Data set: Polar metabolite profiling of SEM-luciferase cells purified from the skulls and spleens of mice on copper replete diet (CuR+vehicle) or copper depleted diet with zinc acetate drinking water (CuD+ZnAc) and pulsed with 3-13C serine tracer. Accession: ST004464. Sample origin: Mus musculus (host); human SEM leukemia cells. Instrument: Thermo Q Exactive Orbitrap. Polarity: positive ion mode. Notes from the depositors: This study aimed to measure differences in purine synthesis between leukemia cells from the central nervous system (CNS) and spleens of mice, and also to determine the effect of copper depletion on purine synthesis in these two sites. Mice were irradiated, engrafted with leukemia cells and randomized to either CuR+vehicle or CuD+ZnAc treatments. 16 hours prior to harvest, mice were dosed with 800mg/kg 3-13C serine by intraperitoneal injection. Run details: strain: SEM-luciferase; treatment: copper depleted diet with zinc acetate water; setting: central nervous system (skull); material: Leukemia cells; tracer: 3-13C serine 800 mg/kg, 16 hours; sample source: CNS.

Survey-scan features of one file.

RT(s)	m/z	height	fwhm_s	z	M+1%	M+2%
654	431.077	5.5e5	13	-	-	-
654	449.051	2.4e5	12	-	-	-
654	205.033	1.4e5	49	-	-	-
654	172.060	1.2e5	13	-	-	-
654	473.235	1.1e5	42	-	-	-
655	744.049	7.6e5	15	1	34	-
655	618.416	6.0e5	21	-	-	-
655	766.824	2.6e5	8	-	-	-
655	320.095	1.9e5	13	-	-	-
655	114.115	9.7e4	10	-	-	-
656	706.049	1.2e6	31	-	-	-
656	823.732	4.8e5	27	-	-	-
656	618.541	3.5e5	20	-	-	-
656	988.491	2.7e5	25	-	-	-
656	142.947	1.8e5	37	-	-	-
656	104.110	1.7e5	28	-	-	-
656	234.072	1.3e5	52	-	-	-
656	342.087	1.1e5	13	-	-	-
657	706.336	1.0e6	31	-	-	-
657	617.664	5.2e5	17	1	42	-
657	824.065	2.7e5	19	-	-	-
657	333.044	2.4e5	13	-	-	-
657	988.691	2.4e5	20	-	-	-
657	830.644	1.9e5	20	-	-	-
657	89.107	1.0e5	42	-	-	-
658	327.066	4.8e5	13	-	-	-
658	988.090	3.6e5	20	-	-	-
658	987.890	3.5e5	13	-	-	-
658	184.064	2.2e5	61	-	-	-
658	208.980	2.0e5	14	-	-	-
658	549.365	1.4e5	7	-	-	-
658	824.398	1.4e5	10	-	-	-
659	305.086	1.3e6	13	1	11	-
659	705.906	9.2e5	30	1	10	-
659	706.765	2.4e5	13	-	-	-
659	343.037	1.6e5	9	-	-	-
659	157.079	1.5e5	62	-	-	-
659	193.001	1.3e5	50	-	-	-
659	620.165	1.2e5	24	-	-	-
659	100.075	1.1e5	32	-	-	-
659	328.096	1.1e5	6	-	-	-
659	118.090	1.1e5	25	-	-	-
659	123.080	1.1e5	25	-	-	-
659	213.214	1.0e5	21	-	-	-
659	259.106	1.0e5	12	-	-	-
659	124.112	9.8e4	23	-	-	-
659	210.074	9.7e4	16	-	-	-
661	617.789	1.3e6	29	2	71	-
661	484.247	5.0e5	16	1	32	-
661	350.139	3.7e5	14	-	-	-
661	948.435	1.5e5	10	2	77	-
661	712.260	1.3e5	10	-	-	-
662	186.999	6.2e5	16	-	-	-
662	706.622	4.5e5	14	-	-	-
662	263.080	2.6e5	12	-	-	-
662	185.091	1.3e5	31	-	-	-
662	566.993	1.2e5	9	-	-	-
662	180.065	1.1e5	51	-	-	-
662	230.959	9.9e4	10	-	-	-
663	112.050	8.4e5	15	-	-	-
663	290.136	7.0e5	14	-	-	-
663	284.043	6.7e5	16	-	-	-
663	706.479	6.4e5	30	-	-	-
663	262.132	4.8e5	15	-	-	-
663	823.564	4.1e5	30	3	110	-
663	545.011	3.9e5	13	-	-	-
663	140.994	2.6e5	17	-	-	-
663	363.134	2.1e5	14	-	-	-
663	444.283	1.7e5	95	-	-	-
663	87.091	1.6e5	83	-	-	-
663	441.955	1.4e5	10	-	-	-
663	752.484	1.3e5	28	-	-	-
663	319.050	1.1e5	16	-	-	-
663	358.351	9.8e4	10	-	-	-
663	420.296	9.6e4	34	-	-	-
664	823.397	3.8e5	8	2	121	-
664	988.290	3.1e5	23	-	-	-
664	110.071	1.4e5	44	-	-	-
665	711.902	2.9e5	65	-	-	-
665	382.010	2.7e5	15	-	-	-
665	447.963	2.7e5	15	-	-	-
665	766.437	2.6e5	8	-	-	-
665	426.986	1.8e5	14	-	-	-
665	114.110	1.1e5	16	-	-	-
665	186.148	1.1e5	39	-	-	-
665	188.127	1.1e5	36	-	-	-
665	196.096	1.0e5	25	-	-	-
666	705.763	4.8e5	16	-	-	-
666	286.239	4.7e5	346	1	19	-
666	192.049	2.7e5	15	-	-	-
666	462.168	1.5e5	8	-	-	-
668	619.914	2.0e5	15	-	-	-
668	506.224	1.0e5	28	-	-	-
669	249.065	3.2e5	12	-	-	-
669	711.974	2.8e5	43	-	-	-
669	306.081	1.5e5	14	-	-	-
669	382.111	1.4e5	64	-	-	-
669	457.294	1.3e5	31	-	-	-
669	708.334	1.2e5	21	-	-	-
670	315.068	3.0e5	35	-	-	-
670	766.592	2.1e5	27	-	-	-
671	830.560	2.7e5	24	-	-	-
671	830.727	1.5e5	10	-	-	-
671	198.075	1.1e5	54	-	-	-
672	344.092	2.1e5	14	-	-	-
672	291.073	2.0e5	15	-	-	-
672	948.684	1.4e5	10	-	-	-
672	489.332	1.1e5	20	-	-	-
672	711.834	1.1e5	7	-	-	-
672	277.190	1.0e5	36	-	-	-
673	645.097	1.8e5	14	-	-	-
673	767.055	1.6e5	19	-	-	-
673	313.052	1.6e5	12	-	-	-
673	96.044	1.1e5	29	-	-	-
673	477.056	1.1e5	15	-	-	-
673	211.017	1.1e5	12	-	-	-
674	830.225	1.3e5	15	-	-	-
676	260.012	1.1e5	6	-	-	-
678	768.048	2.9e5	16	1	40	-
678	905.799	2.1e5	6	-	-	-
678	174.997	1.4e5	14	-	-	-
678	419.059	1.2e5	16	-	-	-
678	256.221	1.2e5	45	-	-	-
678	577.380	1.1e5	32	-	-	-
678	143.081	1.0e5	21	-	-	-
678	135.080	9.7e4	28	-	-	-
679	467.968	4.5e5	14	-	-	-
679	766.668	4.4e5	6	-	-	-
679	176.147	3.6e5	17	-	-	-
679	830.811	2.0e5	28	-	-	-
679	340.012	1.3e5	22	-	-	-
679	358.081	1.1e5	23	-	-	-
679	126.127	1.1e5	31	-	-	-
679	871.283	1.1e5	15	-	-	-
679	167.081	1.0e5	34	-	-	-
679	892.262	1.0e5	9	-	-	-
679	142.158	1.0e5	10	-	-	-
680	830.644	2.4e5	21	-	-	-
680	130.086	1.3e5	28	-	-	-
681	264.046	2.7e5	24	-	-	-
681	134.966	1.2e5	10	-	-	-
683	993.483	6.5e5	54	-	-	-
683	993.684	6.4e5	50	-	-	-
683	221.146	4.9e5	14	-	-	-
683	207.107	2.2e5	13	-	-	-
683	366.048	1.7e5	20	-	-	-
683	905.981	1.4e5	16	-	-	-
683	164.066	1.0e5	14	-	-	-
684	117.113	2.8e5	16	-	-	-
684	158.117	1.2e5	31	-	-	-
685	994.285	2.0e5	23	-	-	-
685	203.138	2.0e5	9	-	-	-
685	161.164	1.0e5	9	-	-	-
685	189.195	1.0e5	28	-	-	-
686	590.055	1.3e6	14	1	19	-
686	621.661	7.7e5	14	-	-	-
686	766.746	2.8e5	27	-	-	-
686	320.095	2.6e5	13	-	-	-
686	158.128	2.1e5	21	-	-	-
686	612.037	1.7e5	17	-	-	-
686	247.082	1.2e5	87	-	-	-
686	831.891	1.1e5	8	-	-	-
686	188.211	1.1e5	50	-	-	-
686	657.089	1.1e5	7	-	-	-
686	199.143	9.8e4	9	-	-	-
688	635.107	1.1e6	13	1	29	12
688	277.093	6.6e5	13	-	-	-
688	993.282	4.8e5	50	-	-	-
688	204.146	3.7e5	19	-	-	-
688	259.085	2.0e5	13	-	-	-
688	994.486	1.6e5	21	-	-	-
688	752.483	1.1e5	23	-	-	-
690	505.039	5.9e5	10	-	-	-
690	172.096	9.9e4	9	-	-	-
691	428.059	8.3e5	17	1	15	-
691	308.079	4.1e5	12	-	-	-
691	619.132	1.6e5	9	-	-	-
691	829.059	1.6e5	23	-	-	-
692	616.128	1.4e6	13	1	20	-
692	993.884	6.7e5	34	-	-	-
692	711.093	6.6e5	10	-	-	-
692	410.051	3.6e5	19	-	-	-
692	669.044	2.5e5	12	-	-	-
692	733.075	2.2e5	10	-	-	-
692	484.087	1.8e5	10	-	-	-
692	844.386	1.3e5	16	-	-	-
692	409.054	1.3e5	6	-	-	-
692	115.050	1.2e5	9	-	-	-
692	433.014	1.2e5	9	-	-	-
692	165.018	1.1e5	19	-	-	-
694	621.786	5.7e5	15	-	-	-
694	994.084	3.6e5	32	-	-	-
694	830.477	2.8e5	19	-	-	-
694	427.062	2.1e5	15	-	-	-
694	232.077	1.5e5	16	-	-	-
695	621.160	1.2e6	20	-	-	-
695	709.615	1.1e6	31	-	-	-
695	710.474	1.0e6	32	-	-	-
695	249.065	9.3e5	14	-	-	-
695	621.034	6.5e5	15	1	38	-
